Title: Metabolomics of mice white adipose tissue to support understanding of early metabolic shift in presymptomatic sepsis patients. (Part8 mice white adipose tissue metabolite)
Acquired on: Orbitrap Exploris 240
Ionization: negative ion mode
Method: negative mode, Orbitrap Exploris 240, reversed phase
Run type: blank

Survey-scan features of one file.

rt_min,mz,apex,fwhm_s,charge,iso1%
14.41,127.867,3.0e4,9,-,-
14.41,324.908,2.6e4,7,-,-
14.42,456.132,1.1e5,15,-,-
14.42,440.156,6.7e4,12,-,-
14.42,384.193,4.5e4,5,-,-
14.42,410.198,4.1e4,9,-,-
14.42,147.935,3.8e4,5,-,-
14.42,199.887,3.4e4,33,-,-
14.42,535.807,3.2e4,6,-,-
14.42,178.904,3.1e4,4,-,-
14.42,539.825,2.9e4,7,-,-
14.42,348.839,2.7e4,4,-,-
14.43,444.106,6.6e4,14,-,-
14.43,419.239,4.5e4,9,-,-
14.43,171.947,4.4e4,32,-,-
14.43,136.872,4.1e4,57,-,-
14.43,384.874,3.6e4,3,-,-
14.43,550.800,3.5e4,14,-,-
14.43,177.952,3.5e4,20,-,-
14.43,355.849,3.4e4,7,-,-
14.44,470.198,1.0e5,10,1,35
14.44,445.239,6.3e4,11,-,-
14.44,542.180,4.8e4,10,-,-
14.44,468.817,4.8e4,39,-,-
14.44,538.187,4.4e4,4,-,-
14.44,501.155,4.2e4,8,-,-
14.44,860.678,3.6e4,3,-,-
14.44,740.768,3.3e4,7,-,-
14.44,159.947,3.3e4,8,-,-
14.44,191.937,2.7e4,11,-,-
14.45,402.163,9.3e4,16,-,-
14.45,712.458,7.0e4,11,-,-
14.45,372.901,5.0e4,24,-,-
14.45,248.922,4.4e4,32,-,-
14.45,565.097,2.8e4,11,-,-
14.45,210.916,2.8e4,8,-,-
14.46,304.915,5.8e4,9,-,-
14.46,294.954,4.8e4,94,-,-
14.46,503.155,4.6e4,15,-,-
14.46,544.819,4.1e4,11,-,-
14.46,404.954,3.0e4,13,-,-
14.47,383.190,1.2e5,13,-,-
14.47,473.191,7.2e4,13,-,-
14.47,633.167,7.1e4,10,-,-
14.47,118.993,3.8e4,18,-,-
14.47,191.946,3.7e4,25,-,-
14.47,187.947,3.2e4,9,-,-
14.47,134.988,2.6e4,5,-,-
14.49,487.170,7.9e4,13,-,-
14.49,266.896,3.8e4,16,-,-
14.49,101.981,3.7e4,17,-,-
14.49,327.906,3.6e4,12,-,-
14.49,206.979,3.0e4,11,-,-
14.50,276.896,3.5e4,26,-,-
14.50,587.126,3.5e4,9,-,-
14.50,451.808,3.3e4,16,-,-
14.51,398.887,3.3e4,7,-,-
14.51,463.890,3.1e4,4,-,-
14.52,142.929,5.9e4,28,-,-
14.52,446.103,5.6e4,16,-,-
14.52,136.892,4.8e4,21,-,-
14.52,319.890,3.3e4,16,-,-
14.52,135.895,3.2e4,4,-,-
14.52,236.920,3.2e4,36,-,-
14.52,217.872,3.2e4,13,-,-
14.52,250.884,3.1e4,5,-,-
14.52,186.113,2.7e4,4,-,-
14.53,462.878,8.0e4,22,-,-
14.53,257.920,4.2e4,7,-,-
14.53,426.104,4.1e4,5,-,-
14.53,164.836,3.8e4,26,-,-
14.53,365.884,3.7e4,13,-,-
14.53,678.796,3.3e4,13,-,-
14.53,217.859,3.2e4,13,-,-
14.54,138.899,3.9e4,13,-,-
14.54,754.740,3.6e4,14,-,-
14.54,168.836,3.6e4,10,-,-
14.54,301.918,3.5e4,7,-,-
14.55,204.018,3.8e4,5,-,-
14.55,206.966,3.1e4,21,-,-
14.56,756.741,3.0e4,8,-,-
14.56,208.977,2.9e4,6,-,-
14.57,544.819,3.0e4,4,-,-
14.57,690.695,2.7e4,5,-,-
14.58,288.937,4.6e4,30,-,-
14.58,230.905,4.3e4,24,-,-
14.58,187.889,4.2e4,60,-,-
14.58,178.961,3.9e4,13,-,-
14.58,134.875,3.8e4,5,-,-
14.58,172.831,3.7e4,5,-,-
14.60,256.921,3.6e4,9,-,-
14.61,114.949,5.4e4,45,-,-
14.61,330.899,4.8e4,43,-,-
14.61,418.846,4.2e4,31,-,-
14.61,165.894,3.9e4,9,-,-
14.61,284.878,3.6e4,14,-,-
14.61,597.789,3.5e4,6,-,-
14.61,146.884,2.9e4,8,-,-
14.62,219.951,1.2e5,22,-,-
14.62,175.962,7.6e4,9,-,-
